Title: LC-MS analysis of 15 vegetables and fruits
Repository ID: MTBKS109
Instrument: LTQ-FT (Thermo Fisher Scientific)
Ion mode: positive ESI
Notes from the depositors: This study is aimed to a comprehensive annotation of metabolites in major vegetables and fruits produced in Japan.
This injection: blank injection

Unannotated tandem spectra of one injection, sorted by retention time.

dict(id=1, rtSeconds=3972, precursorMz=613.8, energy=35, peakList=[(306.5, 48), (307.4, 31), (308.6, 88), (407.4, 41), (415.3, 97), (455.2, 83), (569.6, 32), (577.3, 56), (595.2, 100), (596.4, 59)])

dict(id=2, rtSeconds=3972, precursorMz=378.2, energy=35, peakList=[(145.0, 18), (235.1, 17), (304.3, 16), (318.1, 15), (332.6, 22), (336.7, 15), (342.4, 29), (350.1, 16), (360.2, 100), (361.1, 94)])

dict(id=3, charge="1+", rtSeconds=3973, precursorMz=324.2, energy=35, peakList=[(213.0, 4), (247.3, 4), (268.0, 29), (269.2, 100), (307.2, 24)])

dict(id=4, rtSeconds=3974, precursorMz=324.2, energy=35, peakList=[(212.0, 4), (268.1, 100)])

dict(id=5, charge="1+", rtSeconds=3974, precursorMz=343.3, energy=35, peakList=[(240.2, 60), (325.2, 100)])

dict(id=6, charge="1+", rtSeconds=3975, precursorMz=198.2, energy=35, peakList=[(68.9, 51), (80.8, 44), (82.9, 100), (92.9, 45), (95.0, 56), (96.9, 75), (107.0, 54), (110.9, 48), (114.0, 31), (120.9, 54)])

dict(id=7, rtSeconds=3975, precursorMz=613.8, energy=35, peakList=[(221.0, 42), (305.4, 36), (307.4, 36), (415.5, 22), (455.1, 38), (571.9, 22), (577.0, 22), (581.2, 29), (593.1, 40), (595.7, 100)])

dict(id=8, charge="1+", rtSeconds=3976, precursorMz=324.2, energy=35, peakList=[(212.1, 3), (268.1, 100)])

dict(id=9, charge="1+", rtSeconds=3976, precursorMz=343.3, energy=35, peakList=[(240.2, 43), (307.2, 4), (325.2, 100)])

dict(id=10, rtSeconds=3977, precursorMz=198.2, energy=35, peakList=[(68.9, 41), (78.9, 26), (80.9, 44), (82.9, 100), (92.9, 38), (94.9, 46), (96.9, 98), (106.9, 59), (110.8, 35), (121.1, 48)])

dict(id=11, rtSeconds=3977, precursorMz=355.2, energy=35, peakList=[(267.1, 5), (313.8, 43), (319.3, 3), (327.3, 6), (331.7, 6), (337.2, 100)])

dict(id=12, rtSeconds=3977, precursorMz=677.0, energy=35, peakList=[(317.3, 36), (424.1, 49), (444.4, 33), (551.4, 39), (627.4, 34), (631.2, 50), (654.1, 52), (655.1, 75), (658.5, 100), (668.0, 87)])

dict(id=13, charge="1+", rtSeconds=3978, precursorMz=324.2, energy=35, peakList=[(268.1, 100)])

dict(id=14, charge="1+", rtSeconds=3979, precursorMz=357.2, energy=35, peakList=[(245.1, 3), (315.7, 4), (321.2, 11), (339.3, 100)])

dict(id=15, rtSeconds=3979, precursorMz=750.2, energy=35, peakList=[(257.8, 96), (322.5, 52), (623.8, 70), (663.5, 33), (694.9, 44), (703.8, 44), (705.2, 32), (712.1, 92), (731.2, 39), (732.3, 100)])

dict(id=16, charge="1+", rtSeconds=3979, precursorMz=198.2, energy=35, peakList=[(68.9, 50), (80.8, 48), (82.9, 100), (92.9, 34), (94.9, 45), (96.9, 85), (99.8, 40), (106.9, 63), (110.9, 39), (120.9, 53)])

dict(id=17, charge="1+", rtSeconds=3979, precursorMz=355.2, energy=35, peakList=[(243.3, 3), (309.3, 4), (313.9, 39), (319.4, 4), (327.1, 4), (331.8, 7), (337.2, 100)])

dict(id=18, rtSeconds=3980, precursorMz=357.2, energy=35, peakList=[(315.8, 4), (321.3, 12), (339.2, 100)])

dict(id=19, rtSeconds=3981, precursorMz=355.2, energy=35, peakList=[(267.0, 4), (309.2, 3), (313.8, 53), (319.3, 4), (331.6, 5), (337.2, 100)])

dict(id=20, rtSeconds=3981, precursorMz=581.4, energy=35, peakList=[(289.4, 16), (327.5, 12), (330.8, 11), (347.6, 12), (521.7, 12), (523.3, 22), (535.0, 15), (557.4, 16), (563.2, 100), (581.1, 11)])

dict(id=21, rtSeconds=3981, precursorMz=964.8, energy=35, peakList=[(658.6, 52), (854.8, 100), (894.2, 22)])

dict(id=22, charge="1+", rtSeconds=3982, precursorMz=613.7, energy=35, peakList=[(265.3, 32), (307.3, 56), (308.5, 58), (349.4, 55), (397.4, 33), (415.1, 79), (531.7, 45), (567.6, 61), (595.7, 100), (596.4, 44)])

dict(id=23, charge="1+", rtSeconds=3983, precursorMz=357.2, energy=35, peakList=[(263.2, 3), (315.8, 3), (321.2, 9), (339.2, 100)])

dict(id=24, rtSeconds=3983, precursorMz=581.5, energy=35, peakList=[(315.1, 26), (470.4, 11), (476.1, 11), (521.4, 9), (532.6, 17), (539.9, 10), (545.2, 34), (552.2, 15), (563.2, 100), (564.0, 34)])

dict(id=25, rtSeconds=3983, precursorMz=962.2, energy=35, peakList=[(491.3, 19), (649.3, 11), (775.3, 16), (889.8, 9), (915.8, 13), (936.2, 28), (944.1, 100), (957.1, 19)])

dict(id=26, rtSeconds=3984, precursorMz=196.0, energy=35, peakList=[(94.9, 11), (138.2, 29), (138.9, 45), (150.0, 13), (154.8, 100), (167.2, 9), (175.3, 19), (178.1, 47), (179.1, 12), (184.2, 25)])

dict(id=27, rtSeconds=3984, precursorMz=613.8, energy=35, peakList=[(306.3, 40), (307.3, 100), (322.9, 57), (349.5, 46), (367.2, 43), (455.3, 46), (567.7, 31), (594.8, 71), (595.7, 75), (613.4, 49)])

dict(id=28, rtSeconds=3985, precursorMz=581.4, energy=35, peakList=[(313.2, 16), (437.0, 10), (467.2, 17), (523.3, 18), (534.4, 10), (545.2, 24), (546.5, 15), (563.2, 100), (564.2, 41), (572.8, 12)])

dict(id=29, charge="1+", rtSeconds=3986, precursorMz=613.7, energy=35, peakList=[(295.2, 41), (306.3, 35), (307.6, 86), (415.4, 46), (455.1, 100), (473.1, 31), (516.4, 51), (567.4, 49), (595.3, 82), (596.4, 42)])

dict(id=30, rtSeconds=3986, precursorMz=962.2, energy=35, peakList=[(313.6, 36), (656.3, 98), (838.7, 100), (858.7, 44), (887.9, 80), (890.9, 99), (945.1, 36), (962.6, 49)])

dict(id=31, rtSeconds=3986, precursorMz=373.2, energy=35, peakList=[(198.9, 9), (265.1, 10), (279.1, 9), (327.2, 30), (332.1, 17), (337.1, 12), (341.1, 9), (354.7, 21), (355.3, 100), (356.1, 27)])

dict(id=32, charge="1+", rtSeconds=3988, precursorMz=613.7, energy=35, peakList=[(305.5, 26), (307.4, 100), (349.2, 54), (352.9, 26), (455.0, 29), (567.7, 36), (572.1, 25), (595.2, 36), (596.1, 54), (613.7, 36)])

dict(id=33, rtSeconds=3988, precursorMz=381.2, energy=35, peakList=[(281.1, 7), (293.2, 11), (308.3, 87), (321.1, 10), (323.2, 10), (353.4, 10), (358.8, 8), (363.2, 100), (363.9, 7), (379.2, 5)])

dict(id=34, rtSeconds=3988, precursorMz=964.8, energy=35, peakList=[(710.4, 88), (964.9, 100)])

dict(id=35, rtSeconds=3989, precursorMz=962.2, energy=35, peakList=[(434.3, 66), (676.1, 100), (838.0, 40), (891.4, 21), (915.9, 61), (916.7, 48), (918.1, 32), (926.1, 17), (943.5, 31)])

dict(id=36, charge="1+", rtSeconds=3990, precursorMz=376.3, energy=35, peakList=[(225.3, 17), (305.5, 54), (326.6, 22), (327.3, 20), (332.7, 16), (335.0, 34), (340.4, 40), (341.2, 100), (358.2, 56), (359.1, 81)])

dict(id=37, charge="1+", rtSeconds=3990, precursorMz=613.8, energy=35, peakList=[(305.4, 31), (306.4, 45), (307.1, 81), (308.1, 33), (415.3, 32), (467.5, 31), (481.1, 34), (572.6, 33), (595.5, 100), (596.3, 30)])

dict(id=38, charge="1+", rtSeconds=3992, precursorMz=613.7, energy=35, peakList=[(307.3, 100), (349.1, 60), (455.8, 31), (470.2, 45), (495.6, 62), (529.2, 33), (570.7, 36), (573.8, 36), (591.3, 66), (596.3, 78)])

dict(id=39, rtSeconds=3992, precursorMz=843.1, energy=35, peakList=[(480.0, 23), (531.5, 44), (550.0, 47), (603.1, 26), (762.2, 61), (764.6, 47), (788.4, 100), (797.6, 100), (801.4, 27), (825.7, 54)])

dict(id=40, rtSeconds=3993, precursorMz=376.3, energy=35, peakList=[(124.9, 16), (266.9, 17), (305.4, 31), (308.3, 20), (323.2, 20), (327.0, 49), (334.7, 19), (341.1, 72), (358.1, 60), (359.1, 100)])

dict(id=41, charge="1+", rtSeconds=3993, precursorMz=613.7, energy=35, peakList=[(267.0, 32), (307.4, 100), (394.0, 43), (521.4, 33), (555.5, 34), (557.7, 38), (570.7, 35), (578.0, 42), (595.2, 75), (596.1, 83)])

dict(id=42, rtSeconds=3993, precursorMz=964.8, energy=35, peakList=[(683.4, 99), (776.3, 29), (854.3, 36), (925.7, 24), (941.0, 89), (946.5, 100)])

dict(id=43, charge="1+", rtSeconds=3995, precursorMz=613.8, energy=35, peakList=[(215.0, 30), (307.2, 97), (308.6, 51), (323.0, 39), (411.2, 35), (556.9, 31), (568.3, 46), (578.2, 33), (597.0, 100), (614.1, 30)])

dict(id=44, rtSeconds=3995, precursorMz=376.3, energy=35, peakList=[(125.2, 20), (275.6, 25), (285.3, 23), (305.1, 31), (308.3, 26), (327.3, 68), (340.2, 22), (341.2, 69), (358.2, 96), (359.1, 100)])

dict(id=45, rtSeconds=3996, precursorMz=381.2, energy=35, peakList=[(209.0, 5), (308.3, 69), (309.1, 4), (321.3, 7), (335.0, 4), (339.5, 9), (353.3, 7), (363.3, 100), (364.3, 5), (371.8, 10)])

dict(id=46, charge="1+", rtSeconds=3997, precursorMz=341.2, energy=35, peakList=[(240.2, 4), (307.2, 3), (325.2, 100)])

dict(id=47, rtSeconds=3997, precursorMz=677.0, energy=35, peakList=[(233.2, 19), (368.3, 14), (385.3, 27), (436.4, 21), (459.9, 14), (545.1, 16), (619.5, 25), (648.5, 17), (653.1, 62), (659.3, 100)])

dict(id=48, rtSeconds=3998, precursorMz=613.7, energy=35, peakList=[(306.9, 55), (349.4, 58), (371.5, 33), (397.2, 77), (455.2, 74), (527.0, 47), (567.6, 79), (581.6, 41), (595.4, 100), (596.4, 53)])

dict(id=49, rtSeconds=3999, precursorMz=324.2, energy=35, peakList=[(212.1, 4), (268.1, 100)])

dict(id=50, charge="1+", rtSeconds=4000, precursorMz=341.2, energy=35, peakList=[(240.3, 4), (307.4, 4), (325.2, 100)])

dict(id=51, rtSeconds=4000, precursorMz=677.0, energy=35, peakList=[(276.9, 21), (410.8, 23), (498.2, 36), (519.2, 21), (601.5, 30), (614.7, 20), (621.4, 21), (635.9, 35), (658.7, 100), (676.7, 29)])

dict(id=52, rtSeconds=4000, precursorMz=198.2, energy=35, peakList=[(68.8, 41), (80.9, 49), (82.9, 100), (92.8, 33), (94.9, 50), (97.0, 96), (99.9, 37), (107.0, 37), (114.0, 43), (121.0, 44)])

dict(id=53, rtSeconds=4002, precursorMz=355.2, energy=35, peakList=[(295.3, 3), (313.8, 40), (319.2, 4), (327.3, 4), (331.6, 6), (337.2, 100)])

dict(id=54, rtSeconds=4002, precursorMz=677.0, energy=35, peakList=[(257.0, 34), (299.0, 24), (405.4, 29), (431.0, 25), (442.6, 49), (512.4, 29), (596.6, 48), (641.1, 25), (658.7, 99), (659.6, 100)])

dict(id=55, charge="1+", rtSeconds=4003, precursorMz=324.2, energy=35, peakList=[(212.0, 4), (268.1, 100)])

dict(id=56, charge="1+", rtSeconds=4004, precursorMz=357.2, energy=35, peakList=[(245.1, 3), (263.3, 3), (315.9, 5), (321.3, 8), (339.2, 100)])

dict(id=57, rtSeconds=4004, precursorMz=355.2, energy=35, peakList=[(313.7, 37), (319.3, 5), (327.1, 5), (331.6, 9), (337.2, 100)])

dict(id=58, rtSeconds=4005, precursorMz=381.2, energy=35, peakList=[(281.2, 4), (293.2, 6), (308.4, 58), (323.0, 5), (335.1, 5), (340.0, 6), (345.4, 5), (353.3, 10), (363.2, 100), (364.4, 7)])

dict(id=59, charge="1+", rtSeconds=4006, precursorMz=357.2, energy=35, peakList=[(245.3, 3), (315.9, 4), (321.3, 8), (339.3, 100)])

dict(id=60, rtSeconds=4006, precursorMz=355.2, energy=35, peakList=[(282.2, 4), (313.8, 35), (319.3, 6), (331.7, 6), (337.2, 100)])

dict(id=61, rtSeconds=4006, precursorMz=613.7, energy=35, peakList=[(306.2, 38), (307.3, 30), (349.3, 47), (473.2, 29), (558.8, 39), (568.0, 21), (571.3, 24), (593.5, 19), (595.4, 100), (596.4, 19)])

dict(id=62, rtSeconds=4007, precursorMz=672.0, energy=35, peakList=[(404.3, 56), (455.2, 100), (481.5, 27), (541.3, 18), (581.7, 22), (625.6, 36), (629.8, 18), (653.0, 15), (653.6, 71), (654.3, 32)])

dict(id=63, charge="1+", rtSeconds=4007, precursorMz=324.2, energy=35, peakList=[(247.2, 5), (268.1, 44), (269.1, 100), (289.1, 4), (307.1, 34), (308.2, 4)])

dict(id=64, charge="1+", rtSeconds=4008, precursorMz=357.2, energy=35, peakList=[(245.1, 4), (315.5, 4), (321.3, 9), (339.2, 100)])

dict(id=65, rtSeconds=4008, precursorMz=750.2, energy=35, peakList=[(291.1, 10), (331.2, 15), (421.4, 9), (581.3, 9), (696.4, 11), (700.5, 11), (709.7, 10), (720.7, 11), (731.8, 100), (732.5, 10)])

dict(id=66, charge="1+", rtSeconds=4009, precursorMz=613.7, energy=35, peakList=[(177.3, 34), (265.1, 36), (307.4, 76), (308.8, 65), (331.1, 41), (456.0, 42), (545.0, 30), (550.3, 35), (596.6, 100), (597.5, 62)])

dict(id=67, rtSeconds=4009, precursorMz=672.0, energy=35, peakList=[(415.3, 48), (482.3, 38), (501.4, 38), (600.3, 28), (627.6, 56), (631.0, 30), (635.9, 37), (649.0, 100), (653.6, 68), (654.2, 40)])

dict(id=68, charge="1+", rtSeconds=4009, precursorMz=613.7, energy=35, peakList=[(306.4, 50), (307.3, 62), (317.1, 35), (349.3, 21), (415.2, 30), (457.8, 28), (510.3, 26), (569.7, 19), (595.8, 100), (596.7, 17)])

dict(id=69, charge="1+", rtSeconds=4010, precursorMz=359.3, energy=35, peakList=[(251.2, 7), (265.1, 3), (276.6, 3), (313.2, 4), (323.3, 16), (341.2, 100), (342.0, 6), (344.1, 6)])

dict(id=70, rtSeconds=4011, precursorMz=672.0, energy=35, peakList=[(353.1, 51), (389.4, 35), (411.3, 33), (457.1, 37), (608.0, 32), (625.6, 100), (627.3, 53), (653.2, 86), (653.9, 85), (663.7, 82)])

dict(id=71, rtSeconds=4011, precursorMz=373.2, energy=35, peakList=[(265.2, 7), (279.3, 7), (285.3, 6), (313.2, 7), (327.2, 17), (331.6, 7), (337.2, 20), (355.1, 100), (356.0, 11), (363.8, 7)])

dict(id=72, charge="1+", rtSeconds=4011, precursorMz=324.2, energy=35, peakList=[(267.0, 4), (268.1, 35), (269.2, 100), (307.1, 31)])

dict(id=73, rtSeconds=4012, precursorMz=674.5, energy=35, peakList=[(353.6, 44), (459.2, 39), (489.4, 61), (575.3, 31), (628.0, 39), (646.7, 41), (656.1, 100), (657.3, 43), (659.3, 20), (665.7, 46)])

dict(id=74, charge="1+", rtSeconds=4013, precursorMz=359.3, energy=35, peakList=[(163.2, 4), (251.1, 4), (268.2, 6), (271.0, 4), (313.0, 4), (315.3, 4), (317.3, 8), (323.2, 13), (341.2, 100), (344.0, 3)])

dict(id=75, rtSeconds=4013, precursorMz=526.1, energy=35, peakList=[(220.9, 20), (321.4, 24), (327.1, 51), (362.3, 18), (367.0, 100), (450.5, 25), (465.5, 29), (480.4, 19), (490.3, 43), (508.2, 34)])

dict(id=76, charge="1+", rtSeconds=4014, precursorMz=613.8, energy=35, peakList=[(305.3, 17), (307.5, 45), (349.1, 27), (353.0, 18), (415.3, 20), (455.3, 20), (567.7, 22), (581.5, 15), (595.3, 100), (596.2, 26)])

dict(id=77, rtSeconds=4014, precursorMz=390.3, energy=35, peakList=[(252.9, 3), (341.3, 100), (346.8, 3), (348.9, 8), (354.8, 16), (355.4, 11), (359.0, 11), (372.4, 17), (373.2, 15)])

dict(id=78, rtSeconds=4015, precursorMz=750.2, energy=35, peakList=[(517.3, 17), (526.7, 20), (575.1, 28), (635.5, 18), (687.3, 30), (714.0, 28), (719.4, 44), (723.8, 16), (731.4, 100), (733.3, 38)])

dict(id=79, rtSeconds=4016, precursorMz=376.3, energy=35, peakList=[(112.9, 19), (292.6, 17), (305.3, 23), (327.0, 53), (334.9, 36), (340.3, 62), (341.2, 100), (345.0, 17), (358.2, 77), (359.1, 95)])

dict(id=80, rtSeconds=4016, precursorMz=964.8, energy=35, peakList=[(656.6, 39), (724.9, 86), (900.1, 48), (901.5, 48), (905.7, 57), (945.0, 26), (946.6, 74), (947.2, 71), (948.6, 35), (964.8, 100)])

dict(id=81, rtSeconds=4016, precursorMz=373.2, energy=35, peakList=[(155.0, 5), (223.1, 6), (279.2, 12), (309.0, 6), (313.3, 6), (327.2, 12), (337.2, 26), (342.2, 5), (355.2, 100), (364.4, 6)])

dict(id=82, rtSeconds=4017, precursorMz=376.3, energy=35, peakList=[(305.4, 20), (313.2, 28), (327.2, 19), (330.2, 23), (334.9, 39), (340.5, 44), (341.3, 76), (358.2, 95), (359.1, 100), (366.8, 19)])

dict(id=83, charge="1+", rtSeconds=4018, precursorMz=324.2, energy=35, peakList=[(247.3, 5), (267.2, 6), (268.1, 39), (269.1, 100), (307.1, 26), (308.3, 5)])

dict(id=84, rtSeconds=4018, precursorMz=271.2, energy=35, peakList=[(96.9, 4), (146.9, 5), (155.0, 4), (156.9, 4), (170.9, 4), (193.1, 5), (201.1, 4), (224.9, 5), (229.1, 7), (253.1, 100)])

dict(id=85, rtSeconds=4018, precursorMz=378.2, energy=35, peakList=[(111.0, 12), (144.9, 13), (185.1, 14), (319.2, 13), (320.0, 16), (336.8, 26), (342.1, 29), (343.1, 12), (360.2, 100), (361.2, 54)])

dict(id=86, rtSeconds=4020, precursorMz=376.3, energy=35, peakList=[(215.1, 13), (273.2, 12), (305.1, 12), (309.3, 14), (327.2, 15), (331.3, 13), (334.8, 24), (341.3, 55), (358.1, 62), (359.3, 100)])

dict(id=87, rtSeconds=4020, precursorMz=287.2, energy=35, peakList=[(148.9, 7), (163.1, 8), (193.1, 7), (213.1, 9), (217.1, 7), (225.0, 7), (250.9, 11), (255.1, 18), (259.2, 15), (269.2, 100)])

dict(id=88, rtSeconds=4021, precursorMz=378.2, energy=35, peakList=[(117.0, 34), (177.0, 23), (193.0, 17), (195.2, 16), (289.0, 16), (328.9, 57), (347.2, 19), (350.3, 25), (360.3, 66), (361.0, 100)])

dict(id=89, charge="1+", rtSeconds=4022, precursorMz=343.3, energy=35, peakList=[(307.2, 4), (325.2, 100)])

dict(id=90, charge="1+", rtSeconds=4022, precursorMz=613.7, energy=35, peakList=[(305.4, 52), (306.4, 55), (307.4, 50), (349.4, 48), (415.2, 69), (455.2, 45), (473.1, 52), (567.3, 64), (595.9, 64), (613.4, 100)])

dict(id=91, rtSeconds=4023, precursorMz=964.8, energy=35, peakList=[(598.4, 19), (606.4, 70), (654.1, 53), (683.4, 26), (754.2, 35), (814.8, 70), (925.8, 65), (947.6, 100), (955.7, 37), (964.9, 33)])

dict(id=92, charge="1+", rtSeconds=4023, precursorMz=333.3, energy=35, peakList=[(116.9, 18), (175.0, 11), (193.0, 35), (198.8, 20), (256.9, 15), (287.1, 100), (291.6, 15), (304.8, 12), (314.9, 31), (316.0, 10)])

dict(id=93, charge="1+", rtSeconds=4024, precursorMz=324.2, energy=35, peakList=[(268.1, 100)])

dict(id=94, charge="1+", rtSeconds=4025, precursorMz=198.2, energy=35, peakList=[(68.9, 55), (80.8, 61), (82.9, 100), (92.9, 54), (94.9, 57), (97.0, 95), (106.9, 54), (111.0, 37), (120.9, 58), (125.0, 32)])

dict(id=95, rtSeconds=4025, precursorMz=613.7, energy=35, peakList=[(295.3, 30), (299.0, 34), (305.4, 30), (307.4, 59), (309.1, 52), (415.2, 34), (473.4, 43), (595.0, 27), (596.3, 100), (614.0, 40)])

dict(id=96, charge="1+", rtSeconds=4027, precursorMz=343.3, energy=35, peakList=[(307.2, 4), (325.2, 100)])

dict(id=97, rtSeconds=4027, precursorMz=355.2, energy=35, peakList=[(313.8, 31), (319.2, 5), (327.0, 3), (332.0, 4), (337.2, 100)])

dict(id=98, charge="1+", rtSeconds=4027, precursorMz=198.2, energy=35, peakList=[(68.8, 43), (80.9, 56), (82.9, 96), (92.9, 44), (94.9, 47), (96.9, 100), (99.9, 32), (106.9, 68), (110.9, 42), (120.9, 56)])

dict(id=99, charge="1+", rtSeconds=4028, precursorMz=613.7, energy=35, peakList=[(309.1, 51), (349.4, 100), (413.4, 45), (439.4, 39), (455.1, 83), (467.5, 38), (525.3, 87), (529.5, 98), (595.8, 41), (609.5, 49)])

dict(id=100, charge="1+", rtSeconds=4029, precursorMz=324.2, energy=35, peakList=[(212.1, 4), (268.1, 100)])

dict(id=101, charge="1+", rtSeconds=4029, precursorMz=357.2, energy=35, peakList=[(283.3, 3), (315.9, 3), (321.2, 11), (339.2, 100)])

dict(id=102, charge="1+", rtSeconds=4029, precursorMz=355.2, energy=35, peakList=[(267.1, 4), (313.8, 36), (319.2, 3), (327.1, 4), (331.8, 4), (337.2, 100)])

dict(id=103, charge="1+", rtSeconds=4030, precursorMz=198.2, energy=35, peakList=[(68.9, 51), (80.8, 51), (82.9, 100), (93.0, 45), (94.9, 64), (96.9, 97), (99.9, 38), (106.9, 66), (110.9, 39), (121.0, 60)])

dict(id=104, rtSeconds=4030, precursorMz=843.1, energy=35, peakList=[(387.1, 47), (412.9, 60), (498.1, 24), (708.0, 100), (780.9, 13), (785.3, 21), (797.4, 37), (814.1, 34), (825.0, 36)])

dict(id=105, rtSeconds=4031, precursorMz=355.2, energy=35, peakList=[(243.2, 4), (261.1, 4), (309.2, 4), (313.8, 39), (319.2, 4), (331.4, 5), (337.2, 100)])

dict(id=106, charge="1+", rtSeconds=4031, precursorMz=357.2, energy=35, peakList=[(316.0, 6), (321.2, 9), (339.2, 100)])

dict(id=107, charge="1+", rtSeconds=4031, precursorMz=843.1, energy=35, peakList=[(313.9, 17), (395.2, 21), (590.9, 34), (710.6, 37), (776.3, 57), (780.1, 34), (799.6, 100), (824.7, 47), (825.4, 28), (842.8, 19)])

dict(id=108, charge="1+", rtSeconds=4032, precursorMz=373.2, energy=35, peakList=[(171.3, 5), (254.9, 5), (279.2, 7), (285.1, 5), (327.1, 8), (332.0, 6), (337.3, 30), (344.8, 12), (355.2, 100), (364.2, 7)])

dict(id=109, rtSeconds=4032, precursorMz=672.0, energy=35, peakList=[(455.2, 45), (492.8, 22), (512.9, 29), (579.0, 27), (608.7, 31), (625.8, 20), (635.2, 22), (643.5, 22), (653.6, 100), (654.3, 38)])

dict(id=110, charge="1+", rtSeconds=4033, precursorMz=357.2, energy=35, peakList=[(321.3, 13), (339.2, 100)])

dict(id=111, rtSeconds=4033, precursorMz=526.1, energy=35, peakList=[(237.1, 33), (294.6, 24), (327.3, 62), (366.8, 22), (465.4, 25), (481.2, 31), (484.6, 29), (496.0, 21), (507.5, 72), (508.6, 100)])

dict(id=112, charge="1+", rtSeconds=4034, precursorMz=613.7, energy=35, peakList=[(305.4, 40), (306.4, 49), (349.6, 52), (379.6, 46), (415.0, 100), (455.1, 48), (476.9, 35), (594.8, 84), (595.7, 66), (604.7, 43)])

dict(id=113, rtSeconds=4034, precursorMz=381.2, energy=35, peakList=[(263.2, 5), (293.3, 4), (308.3, 50), (321.2, 5), (323.1, 8), (335.3, 5), (339.3, 5), (353.5, 8), (363.2, 100), (364.3, 5)])

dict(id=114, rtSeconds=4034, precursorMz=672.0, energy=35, peakList=[(221.0, 29), (329.3, 33), (351.5, 34), (380.6, 26), (455.0, 48), (513.3, 37), (609.5, 41), (631.5, 28), (653.3, 100), (655.2, 44)])

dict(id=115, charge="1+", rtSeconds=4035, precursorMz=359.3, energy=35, peakList=[(251.3, 6), (265.2, 5), (310.1, 5), (313.3, 7), (318.1, 4), (323.2, 12), (340.5, 4), (341.2, 100), (342.9, 4)])

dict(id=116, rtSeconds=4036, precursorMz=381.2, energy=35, peakList=[(293.3, 4), (308.4, 48), (320.8, 4), (323.2, 5), (335.1, 4), (339.7, 10), (345.2, 4), (353.0, 6), (363.3, 100), (364.2, 6)])

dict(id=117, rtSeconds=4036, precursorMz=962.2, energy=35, peakList=[(818.4, 44), (848.0, 59), (863.6, 25), (902.8, 66), (908.4, 42), (926.1, 100), (943.2, 28), (944.2, 75)])

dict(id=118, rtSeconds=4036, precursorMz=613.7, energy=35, peakList=[(306.2, 95), (307.7, 43), (309.3, 40), (349.5, 68), (397.3, 43), (453.4, 35), (465.1, 52), (571.2, 46), (586.4, 63), (595.9, 100)])
